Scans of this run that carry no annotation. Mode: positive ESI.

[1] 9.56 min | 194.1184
strong (>30%): 194.1210
medium (5-30%): 92.1152 106.0652 135.0466 147.0956 168.9451 172.9759 178.1114
weak (<5%): 135.0891

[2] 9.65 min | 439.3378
strong (>30%): 439.3384
medium (5-30%): 305.2551 437.2756 437.3149
weak (<5%): 135.0042 135.1181 151.0778 197.0494 213.1464 437.3555

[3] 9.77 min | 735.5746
strong (>30%): 184.0734 379.2827
medium (5-30%): 185.0796 380.2871 732.6067
weak (<5%): 185.1698 377.2710 379.2233 733.5151 733.6335

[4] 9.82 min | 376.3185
strong (>30%): 376.3158
medium (5-30%): 84.0860 95.0857 216.0114 333.1980 335.1672 356.0927 374.1119
weak (<5%): 155.0357 229.0656

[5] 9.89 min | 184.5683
strong (>30%): 160.0443
medium (5-30%): 87.0269 89.0377 113.0606 118.0711 136.0561 153.0410 159.0597 164.0719 175.0728

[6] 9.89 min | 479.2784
strong (>30%): 479.2771
medium (5-30%): 459.3728 464.2829 477.3049 477.4123
weak (<5%): 98.0676 171.1356 236.0349 459.3410 477.2753

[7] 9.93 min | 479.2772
strong (>30%): 479.2750
medium (5-30%): 477.3393 477.3937
weak (<5%): 96.0932 165.0929 199.1129 218.1595 459.3872 464.2864 477.4669

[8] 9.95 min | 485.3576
strong (>30%): 483.3808 485.3598
weak (<5%): 196.0483 281.2586 383.2908 403.2123 455.8504 464.2857 482.3203 482.3656

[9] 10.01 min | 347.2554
strong (>30%): 347.2540
medium (5-30%): 86.0963 95.0854 160.0456 172.0614 287.1552 303.1384 304.1303 325.1459 345.2373

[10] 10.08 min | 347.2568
strong (>30%): 347.2598
medium (5-30%): 93.0378 110.0696 148.0626 149.0688 160.0441 172.0342 268.1422 270.0374 345.2373

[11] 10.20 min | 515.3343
strong (>30%): 513.3534 515.3364
medium (5-30%): 191.1055 234.0875 235.0947 462.2643 475.1119 480.2774
weak (<5%): 138.0287 155.1104

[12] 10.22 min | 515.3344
strong (>30%): 515.3382
medium (5-30%): 174.1375 234.0863 275.2057 389.3438 480.2796 498.2985 512.3762 513.3517 513.3831

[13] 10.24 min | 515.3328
strong (>30%): 515.3353
medium (5-30%): 242.1877 290.1853 462.2678 465.2646 480.2754 495.3976 499.3208 512.2164 513.3572

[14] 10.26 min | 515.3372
strong (>30%): 515.3350
medium (5-30%): 138.0596 151.1101 159.1228 189.1261 208.0702 337.2600 365.1283 513.3311 513.3558

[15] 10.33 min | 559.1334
strong (>30%): 559.1277
medium (5-30%): 153.0991 374.1177 515.3633 539.4450 556.3947 557.3242 557.3672 557.4197 557.4659

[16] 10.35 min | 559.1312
strong (>30%): 559.1316
medium (5-30%): 557.3947
weak (<5%): 209.0314 226.0418 355.0656 357.0741 373.1008 556.3693 557.3584 557.4425

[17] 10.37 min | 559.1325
strong (>30%): 559.1302
medium (5-30%): 373.0989 557.3826
weak (<5%): 224.0680 225.0438 299.0752 301.0634 357.0613 371.1013 537.6000

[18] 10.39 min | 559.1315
strong (>30%): 559.1320
medium (5-30%): 557.4026
weak (<5%): 287.0095 301.0525 357.0724 371.1080 372.0985 373.0989 556.4207 557.4542

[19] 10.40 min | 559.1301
strong (>30%): 559.1301
medium (5-30%): 225.0664 357.0642 557.3859
weak (<5%): 224.0688 226.0412 277.2189 373.1026 557.2756 557.4532

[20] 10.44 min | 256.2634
strong (>30%): 256.2658
medium (5-30%): 239.1246

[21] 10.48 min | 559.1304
strong (>30%): 559.1287
medium (5-30%): 199.1278 217.0466 279.1664 315.2858 357.0608 373.1048 556.4045 557.3772 557.4494

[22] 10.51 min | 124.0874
strong (>30%): 124.0865
weak (<5%): 80.0479

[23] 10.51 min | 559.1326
strong (>30%): 559.1294
medium (5-30%): 185.1396 359.0861 373.1022 475.3723 555.3883 556.4086 557.3264 557.3879 557.4578

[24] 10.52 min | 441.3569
strong (>30%): 441.3548
medium (5-30%): 201.0916 211.0591 438.5024 439.3126 439.3558
weak (<5%): 95.0844 156.9859 191.0769 398.1674

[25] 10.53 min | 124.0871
strong (>30%): 124.0863
medium (5-30%): 123.0558 123.0923 124.0423

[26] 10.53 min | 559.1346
strong (>30%): 559.1323
medium (5-30%): 167.1061 307.2679 362.2795 373.0959 556.3649 556.4023 556.4657 557.3990 557.4673

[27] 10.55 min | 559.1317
strong (>30%): 559.1326
medium (5-30%): 299.0695 316.1747 373.1061 445.4034 556.3843 556.4454 556.5377 557.3783 557.4499

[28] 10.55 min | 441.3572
strong (>30%): 441.3550
medium (5-30%): 107.0857 121.0658 147.1148 209.0754 209.1889 438.5079 439.3019 439.3497 439.4986

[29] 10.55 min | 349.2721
strong (>30%): 160.0432 349.2689
medium (5-30%): 85.0277 179.1434 192.0237 208.7550 232.0875 272.0738 316.1059 347.2592

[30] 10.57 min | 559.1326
strong (>30%): 559.1325
medium (5-30%): 235.1669 246.1976 301.0645 332.2064 523.3524 556.4047 557.3646 557.4026 557.4611

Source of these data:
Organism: Mus musculus
Instrument: maXis
Preparation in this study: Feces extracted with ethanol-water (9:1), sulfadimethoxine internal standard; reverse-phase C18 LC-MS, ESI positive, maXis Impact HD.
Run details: health: NASH, obesity, HCC,CD8KO, ABX; antibiotics: ampicillin, vancomycin, neomycin, metronidazole; method: reverse phase C18, ESI positive, maXis Impact HD; extract: ethanol-water (9:1); treatment: high-fat diet; time: 11 months; material: feces; genotype: Cd8a knockout; strain: C57Bl/6
Study: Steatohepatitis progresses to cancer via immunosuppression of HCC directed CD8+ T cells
